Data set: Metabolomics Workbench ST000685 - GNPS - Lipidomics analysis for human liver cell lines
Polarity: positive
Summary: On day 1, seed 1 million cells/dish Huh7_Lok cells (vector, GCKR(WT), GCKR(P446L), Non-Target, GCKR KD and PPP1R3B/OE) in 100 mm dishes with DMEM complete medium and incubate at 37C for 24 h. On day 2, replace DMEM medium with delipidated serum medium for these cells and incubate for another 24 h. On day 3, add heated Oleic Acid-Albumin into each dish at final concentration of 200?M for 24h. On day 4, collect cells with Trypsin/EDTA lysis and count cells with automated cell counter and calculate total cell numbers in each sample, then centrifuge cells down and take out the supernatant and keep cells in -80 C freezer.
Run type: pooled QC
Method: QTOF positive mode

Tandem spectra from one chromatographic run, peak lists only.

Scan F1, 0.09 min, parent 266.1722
dominant [> 30 %]:
149.023, 150.026, 266.172
minor [≤ 10 %]:
59.051, 98.978, 107.969, 115.074, 164.953, 165.006, 192.075, 192.958, 224.102, 249.113, 249.188

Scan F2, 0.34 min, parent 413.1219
dominant [> 30 %]:
105.031, 149.019, 193.008, 221.111
intermediate [10–30 %]:
123.041
minor [≤ 10 %]:
77.038, 79.053, 81.069, 99.078, 165.014, 247.089, 297.032, 395.303, 396.128

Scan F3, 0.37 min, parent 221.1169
dominant [> 30 %]:
77.037, 80.947, 105.033, 138.937
intermediate [10–30 %]:
149.019, 161.094
minor [≤ 10 %]:
100.920, 105.075, 112.892, 116.065, 119.084, 136.937, 147.044, 203.139

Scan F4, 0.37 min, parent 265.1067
dominant [> 30 %]:
114.892, 149.023
intermediate [10–30 %]:
112.896
minor [≤ 10 %]:
98.919, 100.916, 116.892, 121.026, 122.074, 205.083

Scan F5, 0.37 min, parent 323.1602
dominant [> 30 %]:
112.895, 114.892, 246.784, 248.780
intermediate [10–30 %]:
98.918, 166.951, 240.876, 246.948
minor [≤ 10 %]:
116.890, 172.847, 188.821, 190.821, 239.102, 262.924

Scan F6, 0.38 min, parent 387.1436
dominant [> 30 %]:
112.896, 114.893, 270.826
intermediate [10–30 %]:
140.937, 206.980, 222.981, 246.784, 254.854, 268.831, 288.798, 304.739, 305.052, 305.074, 305.131

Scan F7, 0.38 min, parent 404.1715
dominant [> 30 %]:
112.895, 114.893, 221.115, 265.107, 270.827, 272.825, 288.767
intermediate [10–30 %]:
244.784, 268.828, 304.129, 306.090, 306.743, 322.716, 387.144

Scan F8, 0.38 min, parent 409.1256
dominant [> 30 %]:
112.895, 114.893, 268.831, 310.846, 409.127
intermediate [10–30 %]:
136.939, 212.869, 244.954, 252.856, 276.900
minor [≤ 10 %]:
210.871, 234.914, 292.873, 308.849

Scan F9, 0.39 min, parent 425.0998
dominant [> 30 %]:
112.895, 260.927, 268.830, 292.875
intermediate [10–30 %]:
96.922, 114.893, 284.972, 425.099
minor [≤ 10 %]:
120.966, 136.941, 202.969, 268.996, 276.899, 284.804

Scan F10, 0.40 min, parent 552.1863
dominant [> 30 %]:
112.895, 114.895, 136.939, 218.942, 272.826, 289.896, 292.875, 294.874, 296.870, 300.945, 325.137, 452.809, 454.807, 470.885

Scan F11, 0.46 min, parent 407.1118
dominant [> 30 %]:
112.895, 308.850, 407.109
intermediate [10–30 %]:
136.939, 160.901, 210.871, 212.117, 213.121, 234.915
minor [≤ 10 %]:
195.090, 196.094, 314.148, 324.906, 390.187

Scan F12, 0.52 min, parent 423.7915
dominant [> 30 %]:
221.117, 239.102, 279.165, 323.163, 326.209, 378.263, 379.265, 407.204
intermediate [10–30 %]:
178.085, 222.077, 363.147, 406.233, 407.234, 414.213

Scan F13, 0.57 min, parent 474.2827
dominant [> 30 %]:
88.113, 414.207, 474.282
minor [≤ 10 %]:
59.062, 88.079, 119.084, 294.929, 335.149, 376.931, 392.910, 398.241, 416.213, 432.220, 457.187

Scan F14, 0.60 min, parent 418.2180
dominant [> 30 %]:
418.220
intermediate [10–30 %]:
292.203, 302.186, 376.261
minor [≤ 10 %]:
119.085, 120.088, 191.120, 208.146, 209.129, 218.129, 219.115, 275.176, 293.187, 401.292

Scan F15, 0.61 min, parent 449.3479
dominant [> 30 %]:
449.349
intermediate [10–30 %]:
74.097, 376.259

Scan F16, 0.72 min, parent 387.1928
dominant [> 30 %]:
175.015, 331.131, 387.193
intermediate [10–30 %]:
231.078, 275.068
minor [≤ 10 %]:
57.072, 71.050, 83.050, 227.047

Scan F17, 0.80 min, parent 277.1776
dominant [> 30 %]:
221.116, 277.179
intermediate [10–30 %]:
137.059, 165.054, 193.121
minor [≤ 10 %]:
57.074, 98.973, 157.017, 161.099, 183.116, 216.953, 235.165, 249.189, 261.198

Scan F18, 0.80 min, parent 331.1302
dominant [> 30 %]:
175.015, 331.130
minor [≤ 10 %]:
57.074, 71.052, 77.040, 83.049, 98.987, 149.022, 149.057, 206.088, 231.078, 270.242, 275.066, 314.233

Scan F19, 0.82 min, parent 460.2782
dominant [> 30 %]:
460.280
intermediate [10–30 %]:
74.098, 119.085, 415.212
minor [≤ 10 %]:
129.054, 135.080, 331.130, 363.310, 378.151, 387.188, 392.251, 393.283, 397.198, 443.306

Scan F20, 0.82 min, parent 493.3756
dominant [> 30 %]:
102.128, 451.163, 493.374
intermediate [10–30 %]:
300.279, 331.130, 374.243, 387.192, 392.253, 395.100, 433.155
minor [≤ 10 %]:
377.095, 476.300, 476.309, 486.434

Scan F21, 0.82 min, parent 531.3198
dominant [> 30 %]:
531.319
intermediate [10–30 %]:
59.064, 489.121
minor [≤ 10 %]:
387.200, 425.138, 425.158, 475.152, 514.401, 529.435

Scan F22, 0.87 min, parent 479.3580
dominant [> 30 %]:
479.359
intermediate [10–30 %]:
88.113
minor [≤ 10 %]:
308.194, 341.076, 374.244, 381.110, 392.253, 419.125, 419.214, 462.229, 462.287, 477.828

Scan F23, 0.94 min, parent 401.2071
dominant [> 30 %]:
59.062, 401.205
intermediate [10–30 %]:
88.112, 89.120, 240.140, 341.088, 356.257
minor [≤ 10 %]:
119.051, 165.067, 175.015, 236.942, 341.100, 384.188

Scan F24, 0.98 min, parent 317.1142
dominant [> 30 %]:
317.114
intermediate [10–30 %]:
256.964, 282.246, 300.262
minor [≤ 10 %]:
98.976, 196.949, 213.234, 253.191, 254.248, 257.192, 264.236, 268.194, 274.974, 299.201

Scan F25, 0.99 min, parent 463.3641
dominant [> 30 %]:
463.363
intermediate [10–30 %]:
88.112
minor [≤ 10 %]:
59.062, 342.020, 365.134, 376.257, 381.106, 430.081, 430.098, 446.124

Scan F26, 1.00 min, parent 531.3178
dominant [> 30 %]:
531.319
intermediate [10–30 %]:
59.062
minor [≤ 10 %]:
513.323

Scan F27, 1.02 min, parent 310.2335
dominant [> 30 %]:
310.235
intermediate [10–30 %]:
293.176, 293.197
minor [≤ 10 %]:
101.058, 101.073, 137.095, 173.132, 250.161, 265.178, 278.182, 293.251

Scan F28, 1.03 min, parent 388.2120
dominant [> 30 %]:
129.056, 175.014, 315.135, 332.135, 355.068, 371.100, 371.199
intermediate [10–30 %]:
167.044, 264.064, 265.063, 267.001, 285.016, 371.230, 371.314

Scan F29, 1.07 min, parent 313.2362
dominant [> 30 %]:
91.055, 149.023
intermediate [10–30 %]:
205.085
minor [≤ 10 %]:
65.039, 121.028, 239.069, 313.235

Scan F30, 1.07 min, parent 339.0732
dominant [> 30 %]:
128.049, 156.043, 339.073
intermediate [10–30 %]:
256.964
minor [≤ 10 %]:
98.978, 114.964, 153.035, 180.976, 274.980, 278.952, 279.193, 283.118, 321.218, 322.069

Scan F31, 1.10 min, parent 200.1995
dominant [> 30 %]:
98.976
intermediate [10–30 %]:
140.001, 200.201
minor [≤ 10 %]:
54.988, 56.968, 71.953, 116.986, 158.996, 159.032, 177.043

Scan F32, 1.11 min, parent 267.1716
dominant [> 30 %]:
98.984, 155.045, 267.172
intermediate [10–30 %]:
211.108
minor [≤ 10 %]:
80.974

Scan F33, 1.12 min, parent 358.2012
dominant [> 30 %]:
256.963, 341.091, 358.198
intermediate [10–30 %]:
98.975, 274.974, 309.248, 313.138, 323.258, 341.268
minor [≤ 10 %]:
161.129, 214.951, 291.223, 297.996, 298.944

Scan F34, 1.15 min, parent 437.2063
dominant [> 30 %]:
377.126, 377.259, 437.203
intermediate [10–30 %]:
261.041, 395.139
minor [≤ 10 %]:
204.978, 217.053, 219.177, 279.051, 321.065, 376.257, 384.325, 402.344, 419.362

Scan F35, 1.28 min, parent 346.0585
dominant [> 30 %]:
346.059
intermediate [10–30 %]:
329.003
minor [≤ 10 %]:
98.985, 174.993, 176.992, 186.130, 240.232, 240.266, 250.997, 252.999, 297.210, 297.242, 311.258, 329.269

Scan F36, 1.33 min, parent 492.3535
dominant [> 30 %]:
88.112, 492.355
intermediate [10–30 %]:
363.171, 405.249, 419.236, 475.298
minor [≤ 10 %]:
166.061, 184.071, 185.076, 251.047, 303.178, 307.110, 375.250, 490.754

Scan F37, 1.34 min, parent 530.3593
dominant [> 30 %]:
88.112, 530.360
minor [≤ 10 %]:
146.980, 331.131, 389.270, 471.250, 528.648

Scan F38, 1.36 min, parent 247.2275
dominant [> 30 %]:
57.070, 169.969, 186.988, 230.145
intermediate [10–30 %]:
55.056, 71.091, 104.991, 204.172

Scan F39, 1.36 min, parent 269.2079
dominant [> 30 %]:
269.210
intermediate [10–30 %]:
104.994, 195.137
minor [≤ 10 %]:
67.056, 121.104, 123.122, 137.136, 166.952, 185.093, 186.993, 210.926, 213.130, 233.196, 251.208

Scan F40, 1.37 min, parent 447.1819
dominant [> 30 %]:
267.162, 325.143
intermediate [10–30 %]:
105.032, 343.013, 387.184, 430.320
minor [≤ 10 %]:
200.135, 267.176, 285.169, 303.185, 331.132, 348.310, 364.980, 412.328

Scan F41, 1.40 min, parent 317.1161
dominant [> 30 %]:
317.116
intermediate [10–30 %]:
256.961
minor [≤ 10 %]:
98.975, 154.932, 247.124, 256.234, 257.002, 274.976, 289.213, 299.196, 299.214, 300.223

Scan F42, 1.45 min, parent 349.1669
dominant [> 30 %]:
267.163, 285.173, 349.168
intermediate [10–30 %]:
286.896
minor [≤ 10 %]:
161.131, 303.182, 308.194, 325.158, 331.953, 332.171

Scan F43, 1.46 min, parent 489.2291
dominant [> 30 %]:
105.070, 489.226
intermediate [10–30 %]:
369.172, 387.194, 392.345
minor [≤ 10 %]:
119.048, 229.083, 263.095, 331.131, 383.144, 429.148, 471.310, 472.245, 487.705

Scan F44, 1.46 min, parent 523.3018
dominant [> 30 %]:
523.302
intermediate [10–30 %]:
273.179
minor [≤ 10 %]:
184.072, 463.298

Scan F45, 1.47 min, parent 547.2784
dominant [> 30 %]:
530.377, 547.279
intermediate [10–30 %]:
59.062, 89.061, 184.072, 403.233, 404.233
minor [≤ 10 %]:
119.084, 133.085, 185.077, 247.211, 248.208, 292.234, 442.329

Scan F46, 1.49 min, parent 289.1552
dominant [> 30 %]:
227.197, 271.204, 289.154
intermediate [10–30 %]:
135.079, 137.098, 149.093, 149.135, 161.128, 229.196, 233.154
minor [≤ 10 %]:
81.068, 121.101, 143.089, 159.115

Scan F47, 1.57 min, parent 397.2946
dominant [> 30 %]:
271.151, 323.258, 397.291
intermediate [10–30 %]:
121.065, 133.085, 135.099, 135.113, 165.088, 245.233, 277.203, 279.240, 379.292
minor [≤ 10 %]:
83.088, 379.325

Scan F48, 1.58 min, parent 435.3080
dominant [> 30 %]:
435.307
intermediate [10–30 %]:
375.181
minor [≤ 10 %]:
59.064, 229.007, 374.938, 393.193

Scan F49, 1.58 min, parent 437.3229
dominant [> 30 %]:
437.323
intermediate [10–30 %]:
377.263
minor [≤ 10 %]:
210.187, 217.050, 235.060, 256.961, 261.046, 279.053, 317.183, 377.125, 377.171, 379.304, 384.341, 395.143

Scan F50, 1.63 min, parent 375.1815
dominant [> 30 %]:
293.179, 375.183
minor [≤ 10 %]:
256.965, 294.216, 311.190, 315.168, 317.184, 334.208, 339.293, 340.290, 359.066

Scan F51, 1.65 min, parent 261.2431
dominant [> 30 %]:
57.072, 98.976, 140.001, 159.001, 159.037, 160.000, 160.036
intermediate [10–30 %]:
71.088, 85.104, 99.977, 119.085, 140.998, 243.215
minor [≤ 10 %]:
140.963

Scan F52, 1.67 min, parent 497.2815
dominant [> 30 %]:
184.072, 479.334, 497.279
intermediate [10–30 %]:
104.107, 185.076
minor [≤ 10 %]:
86.098, 105.111, 124.998, 259.111, 313.271, 314.274, 420.255, 441.215, 495.731

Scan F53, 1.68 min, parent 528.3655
dominant [> 30 %]:
528.364
intermediate [10–30 %]:
339.289, 387.290, 469.290
minor [≤ 10 %]:
131.008, 201.112, 283.262, 289.272, 345.299, 407.274, 425.257, 485.254, 510.300, 526.661

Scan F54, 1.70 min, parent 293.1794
dominant [> 30 %]:
293.179
minor [≤ 10 %]:
56.966, 67.054, 149.024, 161.054, 181.049, 219.103, 221.120, 257.226, 275.206

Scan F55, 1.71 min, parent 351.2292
dominant [> 30 %]:
269.001, 293.179, 311.192, 333.276
intermediate [10–30 %]:
181.090, 249.914
minor [≤ 10 %]:
159.117

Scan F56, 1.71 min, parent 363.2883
dominant [> 30 %]:
363.288
minor [≤ 10 %]:
57.035, 57.072, 123.118, 173.129, 205.193, 242.948, 251.049, 260.998, 281.178, 299.189, 307.109, 322.201, 345.282

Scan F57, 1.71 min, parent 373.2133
dominant [> 30 %]:
357.068, 373.211
intermediate [10–30 %]:
266.995, 287.006
minor [≤ 10 %]:
73.047, 111.042, 135.117, 151.043, 182.107, 268.000, 268.994, 269.005, 283.052, 356.280

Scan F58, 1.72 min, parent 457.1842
dominant [> 30 %]:
299.196, 457.188
minor [≤ 10 %]:
59.062, 62.983, 104.991, 191.111, 295.212, 335.182, 337.222, 337.264, 375.183, 415.171, 427.246

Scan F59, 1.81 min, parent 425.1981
dominant [> 30 %]:
425.198
intermediate [10–30 %]:
408.340
minor [≤ 10 %]:
133.084, 134.088, 149.021, 155.010, 240.149, 291.167, 322.312, 365.180, 383.188, 393.308, 407.336, 408.265

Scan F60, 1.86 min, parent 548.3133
dominant [> 30 %]:
548.311
intermediate [10–30 %]:
489.237
minor [≤ 10 %]:
86.096, 104.107, 162.954, 184.072, 327.288, 487.222, 530.361, 546.556
